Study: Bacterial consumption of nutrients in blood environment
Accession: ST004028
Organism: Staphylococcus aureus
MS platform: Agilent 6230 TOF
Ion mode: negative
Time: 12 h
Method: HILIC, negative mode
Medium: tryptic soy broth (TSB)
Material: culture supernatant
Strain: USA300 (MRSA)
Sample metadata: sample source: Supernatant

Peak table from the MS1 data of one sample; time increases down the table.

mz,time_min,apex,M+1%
525.278,12.78,1.0e4,-
884.453,12.78,7.7e3,-
639.298,12.78,7.5e3,-
410.216,12.79,3.5e4,25
530.294,12.79,3.2e4,-
309.168,12.79,2.4e4,-
273.192,12.79,1.7e4,-
475.288,12.79,1.6e4,-
422.252,12.79,1.6e4,-
579.324,12.79,1.6e4,38
204.969,12.79,1.2e4,-
409.167,12.79,1.2e4,-
311.166,12.79,8.5e3,-
408.235,12.79,7.9e3,-
389.170,12.79,7.8e3,-
479.274,12.79,7.5e3,-
644.339,12.79,7.1e3,56
446.192,12.81,2.4e4,27
174.955,12.81,1.4e4,-
154.972,12.81,1.4e4,-
606.289,12.81,1.2e4,-
550.255,12.81,1.1e4,-
593.340,12.81,8.4e3,-
380.206,12.81,8.2e3,-
560.283,12.81,6.7e3,-
366.190,12.81,6.6e3,-
772.402,12.81,5.9e3,-
170.832,12.84,2.1e4,-
172.830,12.84,1.8e4,10
168.835,12.84,1.5e4,-
528.269,12.84,1.3e4,38
170.865,12.84,9.4e3,-
501.259,12.84,6.0e3,-
805.430,12.86,2.3e4,44
677.371,12.86,6.2e3,-
574.190,12.88,1.5e4,31
754.331,12.88,9.8e3,43
434.228,12.88,8.9e3,-
584.219,12.88,6.2e3,-
705.232,12.89,6.3e3,-
